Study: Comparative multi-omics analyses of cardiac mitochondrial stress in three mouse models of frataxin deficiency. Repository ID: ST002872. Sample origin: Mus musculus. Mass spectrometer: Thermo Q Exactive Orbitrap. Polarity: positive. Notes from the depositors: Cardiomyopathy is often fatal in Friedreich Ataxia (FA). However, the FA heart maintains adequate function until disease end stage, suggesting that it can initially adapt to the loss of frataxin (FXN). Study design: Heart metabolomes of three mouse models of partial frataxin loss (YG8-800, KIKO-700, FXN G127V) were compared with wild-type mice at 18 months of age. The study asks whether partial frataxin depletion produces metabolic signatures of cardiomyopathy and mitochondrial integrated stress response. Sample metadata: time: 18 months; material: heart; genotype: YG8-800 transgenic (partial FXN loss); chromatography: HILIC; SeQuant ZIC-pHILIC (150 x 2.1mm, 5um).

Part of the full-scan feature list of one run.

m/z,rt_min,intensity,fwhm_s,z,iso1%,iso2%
95.060,6.91,5.3e5,114,-,-,-
279.191,6.91,2.5e5,9,-,-,-
684.202,6.91,6.7e4,11,-,-,-
106.086,6.94,1.6e5,11,-,-,-
100.111,6.94,1.5e5,7,-,-,-
429.220,6.94,1.1e5,5,-,-,-
180.102,6.94,8.5e4,10,-,-,-
195.122,6.94,7.9e4,12,-,-,-
217.092,6.94,5.5e4,7,-,-,-
184.064,6.96,2.3e5,10,-,-,-
242.079,6.96,2.0e5,9,-,-,-
277.100,6.96,1.6e5,12,-,-,-
132.096,6.96,1.3e5,5,-,-,-
216.058,6.96,9.8e4,9,-,-,-
185.165,6.96,9.7e4,40,-,-,-
207.078,6.96,8.4e4,19,-,-,-
212.091,6.96,4.0e4,6,-,-,-
444.270,6.96,3.7e4,10,-,-,-
182.032,6.96,3.3e4,41,-,-,-
176.066,6.98,5.3e5,9,-,-,-
167.031,6.98,2.3e5,12,-,-,-
255.118,6.98,2.2e5,9,-,-,-
133.133,6.98,1.7e5,11,-,-,-
258.069,6.98,9.9e4,9,-,-,-
329.142,6.98,4.2e4,6,-,-,-
438.242,6.98,3.2e4,10,-,-,-
173.128,7.00,3.9e5,10,-,-,-
126.055,7.00,1.6e5,14,-,-,-
204.833,7.00,1.0e5,12,-,-,-
162.112,7.00,9.2e4,9,-,-,-
389.150,7.00,8.5e4,7,-,-,-
176.107,7.00,8.5e4,15,-,-,-
208.057,7.00,6.5e4,9,-,-,-
204.107,7.02,5.1e5,14,-,-,-
102.091,7.02,2.3e5,11,-,-,-
179.005,7.02,1.9e5,12,-,-,-
164.143,7.02,8.4e4,17,-,-,-
85.030,7.02,3.5e4,14,-,-,-
204.099,7.04,1.6e5,11,-,-,-
226.012,7.06,9.3e4,9,-,-,-
204.030,7.06,9.1e4,9,-,-,-
146.019,7.06,8.4e4,15,-,-,-
318.077,7.06,6.1e4,5,-,-,-
329.005,7.06,5.6e4,10,-,-,-
184.045,7.06,5.3e4,9,-,-,-
130.086,7.08,3.1e5,26,-,-,-
74.096,7.08,2.7e5,5,-,-,-
193.154,7.08,1.9e5,10,-,-,-
229.227,7.08,7.9e4,364,-,-,-
268.103,7.08,6.9e4,10,-,-,-
316.080,7.08,5.1e4,9,-,-,-
156.042,7.10,3.5e5,11,-,-,-
102.091,7.10,1.4e5,9,-,-,-
192.102,7.10,9.2e4,11,-,-,-
196.004,7.10,6.5e4,20,-,-,-
376.047,7.12,7.2e4,22,-,-,-
247.004,7.12,6.6e4,7,-,-,-
329.025,7.12,4.5e4,11,-,-,-
181.094,7.12,4.3e4,9,-,-,-
158.040,7.12,4.3e4,6,-,-,-
202.991,7.12,3.2e4,11,-,-,-
152.107,7.14,5.0e5,20,1,13,-
235.165,7.14,3.7e5,9,1,14,-
313.051,7.14,3.5e5,22,-,-,-
439.101,7.14,9.3e4,11,-,-,-
209.092,7.14,6.8e4,9,-,-,-
177.136,7.14,6.2e4,9,-,-,-
349.028,7.14,6.0e4,6,-,-,-
433.081,7.14,5.1e4,10,-,-,-
327.008,7.14,5.0e4,6,-,-,-
88.112,7.14,4.9e4,20,-,-,-
464.206,7.14,4.4e4,10,-,-,-
759.221,7.14,3.8e4,12,-,-,-
335.033,7.14,3.3e4,6,-,-,-
123.079,7.14,3.2e4,14,-,-,-
150.091,7.14,3.1e4,21,-,-,-
408.148,7.16,4.6e5,7,1,19,-
137.039,7.16,1.1e5,12,-,-,-
346.233,7.16,1.0e5,11,-,-,-
288.191,7.16,6.6e4,9,-,-,-
684.201,7.16,4.4e4,21,-,-,-
397.034,7.16,3.8e4,5,-,-,-
186.112,7.16,3.6e4,10,-,-,-
118.093,7.18,1.3e5,10,-,-,-
159.157,7.18,9.3e4,33,-,-,-
392.104,7.18,7.9e4,12,-,-,-
283.113,7.18,7.0e4,12,-,-,-
603.113,7.18,6.1e4,7,-,-,-
228.232,7.18,6.0e4,101,-,-,-
326.159,7.18,4.9e4,10,-,-,-
392.287,7.18,4.5e4,15,-,-,-
265.085,7.18,3.2e4,12,-,-,-
138.043,7.20,3.3e5,14,-,-,-
178.134,7.20,1.9e5,21,-,-,-
184.097,7.20,1.7e5,12,-,-,-
505.173,7.20,4.9e4,11,-,-,-
159.100,7.20,4.6e4,101,-,-,-
172.169,7.20,4.1e4,6,-,-,-
324.090,7.20,4.1e4,10,-,-,-
849.211,7.20,4.1e4,7,-,-,-
343.197,7.20,3.7e4,11,-,-,-
221.092,7.20,3.2e4,7,-,-,-
174.149,7.20,3.1e4,20,-,-,-
169.061,7.20,3.1e4,14,-,-,-
257.074,7.20,3.1e4,7,-,-,-
226.144,7.20,2.9e4,32,-,-,-
202.107,7.22,3.0e5,11,1,16,-
178.072,7.22,2.3e5,12,1,6,-
502.157,7.22,2.0e5,14,1,29,-
532.162,7.22,1.6e5,12,1,27,-
231.159,7.22,1.2e5,15,-,-,-
359.178,7.22,8.6e4,7,-,-,-
758.221,7.22,5.9e4,66,-,-,-
372.151,7.22,5.5e4,14,-,-,-
267.172,7.22,5.5e4,163,-,-,-
119.035,7.22,4.8e4,14,-,-,-
111.092,7.22,4.8e4,86,-,-,-
255.090,7.22,4.6e4,11,-,-,-
262.164,7.22,4.4e4,10,-,-,-
154.072,7.22,3.9e4,17,-,-,-
483.178,7.22,3.4e4,7,-,-,-
778.248,7.22,3.0e4,6,-,-,-
475.170,7.22,2.9e4,20,-,-,-
510.181,7.24,3.2e5,9,1,21,-
575.124,7.24,2.5e5,11,1,21,-
461.210,7.24,2.4e5,7,1,22,-
483.193,7.24,9.6e4,10,-,-,-
239.102,7.24,6.7e4,56,-,-,-
453.187,7.24,5.6e4,11,-,-,-
204.057,7.24,3.4e4,6,-,-,-
526.145,7.24,3.1e4,7,-,-,-
308.047,7.27,2.1e5,15,-,-,-
258.073,7.27,1.9e5,9,1,16,-
311.126,7.27,1.7e5,11,1,8,-
581.132,7.27,1.5e5,15,1,26,-
137.041,7.27,1.3e5,10,-,-,-
270.084,7.27,8.5e4,12,-,-,-
480.175,7.27,8.5e4,12,-,-,-
248.169,7.27,8.1e4,67,-,-,-
800.241,7.27,7.4e4,10,-,-,-
215.157,7.27,5.8e4,104,-,-,-
278.170,7.27,5.2e4,6,-,-,-
288.228,7.27,4.6e4,11,-,-,-
213.160,7.27,4.5e4,93,-,-,-
196.097,7.27,3.7e4,10,-,-,-
239.127,7.27,3.0e4,88,-,-,-
279.093,7.27,3.0e4,16,-,-,-
264.081,7.29,2.7e5,19,-,-,-
248.138,7.29,2.2e5,10,-,-,-
159.027,7.29,1.7e5,15,-,-,-
309.041,7.29,1.3e5,16,-,-,-
333.109,7.29,1.0e5,11,-,-,-
181.064,7.29,7.8e4,10,-,-,-
132.096,7.29,6.1e4,6,-,-,-
160.062,7.29,3.9e4,15,-,-,-
280.055,7.29,3.6e4,7,-,-,-
217.107,7.29,3.0e4,10,-,-,-
207.057,7.29,2.9e4,14,-,-,-
327.140,7.31,3.7e5,12,1,12,-
138.055,7.31,2.9e5,5,-,-,-
133.072,7.31,9.1e4,9,-,-,-
400.182,7.31,7.3e4,9,-,-,-
125.107,7.31,6.3e4,96,-,-,-
304.175,7.31,5.7e4,167,-,-,-
108.081,7.31,5.5e4,15,-,-,-
186.149,7.31,4.5e4,14,-,-,-
200.054,7.31,3.5e4,12,-,-,-
167.081,7.31,3.3e4,20,-,-,-
504.154,7.31,3.1e4,10,-,-,-
249.147,7.33,1.8e5,10,-,-,-
423.134,7.33,1.8e5,7,-,-,-
270.131,7.33,1.5e5,11,-,-,-
79.029,7.33,1.4e5,98,-,-,-
186.124,7.33,1.3e5,82,-,-,-
166.107,7.33,7.0e4,14,-,-,-
72.081,7.33,5.8e4,14,-,-,-
189.075,7.33,5.1e4,7,-,-,-
354.078,7.33,4.7e4,24,-,-,-
133.099,7.33,4.1e4,11,-,-,-
211.096,7.33,3.4e4,32,-,-,-
373.182,7.33,3.3e4,7,-,-,-
173.128,7.35,1.3e5,11,-,-,-
171.028,7.35,8.7e4,10,-,-,-
227.139,7.35,8.6e4,29,-,-,-
255.118,7.35,7.4e4,10,-,-,-
258.108,7.35,3.5e4,11,-,-,-
274.144,7.35,3.2e4,15,-,-,-
164.092,7.35,3.1e4,11,-,-,-
132.097,7.37,8.1e4,10,-,-,-
127.086,7.37,7.2e4,90,-,-,-
314.055,7.37,4.0e4,21,-,-,-
176.066,7.39,1.3e5,10,-,-,-
277.100,7.39,6.9e4,10,-,-,-
176.119,7.39,5.3e4,10,-,-,-
318.077,7.39,3.8e4,9,-,-,-
166.086,7.41,2.9e5,6,-,-,-
246.144,7.41,3.7e4,10,-,-,-
216.058,7.41,3.2e4,8,-,-,-
258.068,7.41,3.0e4,6,-,-,-
151.086,7.43,3.1e5,22,1,10,-
